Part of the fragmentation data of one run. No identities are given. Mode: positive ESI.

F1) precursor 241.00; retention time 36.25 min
strong (>30%): 158.0788 213.9931 232.0066

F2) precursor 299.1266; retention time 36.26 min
strong (>30%): 130.9389 187.0016
medium (5-30%): 243.0642

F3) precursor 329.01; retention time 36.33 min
strong (>30%): 98.9850
medium (5-30%): 174.9923 176.9892 252.9975

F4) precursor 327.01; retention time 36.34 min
strong (>30%): 98.9850 174.9930
medium (5-30%): 251.0011

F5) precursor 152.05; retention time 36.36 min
strong (>30%): 152.0479
medium (5-30%): 58.0662 59.0741
weak (<5%): 54.9677 68.9117 120.0545

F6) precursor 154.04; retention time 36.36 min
strong (>30%): 58.0662 59.0741 131.9619 149.9725
medium (5-30%): 56.0523 56.0767 73.0767 79.0774 79.9853

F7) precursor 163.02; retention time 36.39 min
strong (>30%): 163.0187
medium (5-30%): 105.0343 139.0184
weak (<5%): 65.9509 121.0081

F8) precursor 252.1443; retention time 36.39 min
strong (>30%): 98.9851 104.1078 252.1446
medium (5-30%): 241.9875
weak (<5%): 52.9927 75.8910 95.9060 98.0707 115.0661 128.8289 174.9930

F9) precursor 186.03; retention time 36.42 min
strong (>30%): 88.0225 163.0187 181.0293
weak (<5%): 130.9390

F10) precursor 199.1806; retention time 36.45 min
strong (>30%): 74.0974 100.0764 199.1814
medium (5-30%): 69.0709 111.1177 175.9862

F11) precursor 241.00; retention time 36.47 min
strong (>30%): 63.0727 213.9935 225.8828

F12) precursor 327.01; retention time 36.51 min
strong (>30%): 98.9850 174.9924
medium (5-30%): 251.0010

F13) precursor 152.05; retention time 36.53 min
strong (>30%): 152.0479
medium (5-30%): 58.0663 59.0741
weak (<5%): 98.8555 128.0669 139.9537

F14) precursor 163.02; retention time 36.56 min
strong (>30%): 163.0189
medium (5-30%): 105.0342
weak (<5%): 55.0153 65.0395 68.9485 121.0080 139.0186

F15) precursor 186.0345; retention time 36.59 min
strong (>30%): 88.0225 163.0188 181.0293
weak (<5%): 83.0864 139.0188

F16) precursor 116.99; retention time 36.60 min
strong (>30%): 58.0662 70.0662 88.0767 98.9762 116.9868
medium (5-30%): 56.9659 59.0741 71.9529 89.0796
weak (<5%): 81.0880

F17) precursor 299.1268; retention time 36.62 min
strong (>30%): 130.9393 187.0019
medium (5-30%): 153.0140 243.0649
weak (<5%): 57.0711

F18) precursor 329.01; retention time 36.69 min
strong (>30%): 98.9851
medium (5-30%): 174.9922 176.9899 252.9983

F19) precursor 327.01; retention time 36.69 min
strong (>30%): 98.9850 174.9931
medium (5-30%): 251.0010
weak (<5%): 217.8081

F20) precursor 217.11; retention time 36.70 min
strong (>30%): 173.0818 217.1077
medium (5-30%): 96.0381 97.9664 111.0446 120.8352 129.0547 155.0707 199.0977 212.8673

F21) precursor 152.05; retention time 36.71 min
strong (>30%): 152.0477
medium (5-30%): 58.0662 59.0741

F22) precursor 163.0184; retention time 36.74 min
strong (>30%): 163.0187
medium (5-30%): 105.0343 121.0084 139.0188
weak (<5%): 79.8891 111.1482 126.1259 126.1352

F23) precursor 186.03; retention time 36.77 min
strong (>30%): 88.0225 163.0186 181.0294
medium (5-30%): 83.0865

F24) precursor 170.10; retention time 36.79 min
strong (>30%): 89.0718 170.0972
medium (5-30%): 72.0455
weak (<5%): 83.0866 93.0583

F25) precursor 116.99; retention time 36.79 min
strong (>30%): 58.0663 59.0741 70.0662 88.0766 98.9762 116.9867
medium (5-30%): 56.9659 89.0801 90.0384
weak (<5%): 96.9786

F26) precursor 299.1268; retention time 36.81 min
strong (>30%): 130.9392 187.0019
medium (5-30%): 243.0649

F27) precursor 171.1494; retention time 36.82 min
strong (>30%): 89.0718 171.1498
medium (5-30%): 72.0454
weak (<5%): 83.0864

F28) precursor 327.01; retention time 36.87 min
strong (>30%): 98.9849 174.9927
medium (5-30%): 251.0008

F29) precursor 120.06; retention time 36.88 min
strong (>30%): 120.0564
medium (5-30%): 91.0550
weak (<5%): 77.0459 102.0333

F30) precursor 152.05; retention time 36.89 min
strong (>30%): 152.0478
medium (5-30%): 58.0663 59.0740
weak (<5%): 60.0738 79.1062 115.8899

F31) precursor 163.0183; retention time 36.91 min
strong (>30%): 163.0188
medium (5-30%): 105.0343 139.0191
weak (<5%): 85.9362 121.0081

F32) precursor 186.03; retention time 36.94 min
strong (>30%): 88.0224 163.0186 181.0293
medium (5-30%): 83.0866

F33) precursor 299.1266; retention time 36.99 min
strong (>30%): 130.9390 187.0018
medium (5-30%): 153.0143 243.0648

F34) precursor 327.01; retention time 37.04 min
strong (>30%): 98.9850 174.9929
medium (5-30%): 251.0009

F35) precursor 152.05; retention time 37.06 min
strong (>30%): 152.0478
medium (5-30%): 58.0662 59.0741
weak (<5%): 76.0069 117.0165

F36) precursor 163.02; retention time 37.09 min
strong (>30%): 163.0188
medium (5-30%): 105.0344 139.0191
weak (<5%): 63.0291 121.0082

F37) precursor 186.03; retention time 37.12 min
strong (>30%): 88.0225 163.0186 181.0294
medium (5-30%): 130.9391

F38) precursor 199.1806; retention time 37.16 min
strong (>30%): 74.0975 100.0762 199.1815
medium (5-30%): 69.0709 111.1173 175.9853

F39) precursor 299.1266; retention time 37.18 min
strong (>30%): 130.9390 187.0016
medium (5-30%): 243.0651

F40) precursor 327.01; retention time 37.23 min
strong (>30%): 98.9849 174.9924
medium (5-30%): 251.0009
weak (<5%): 112.0516

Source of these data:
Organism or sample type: Geodermatophilaceae_bacterium
Mass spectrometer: Q Exactive
Preparation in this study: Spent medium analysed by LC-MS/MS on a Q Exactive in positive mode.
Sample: treatment: bacterial isolate incubation in plant exudates; material: spent medium; method: Q Exactive, positive mode, LC-MS/MS; strain: URHB0062
Study: Avena isolates exudates uptake
Keywords: Avena, isolates, exudates, uptake
MassIVE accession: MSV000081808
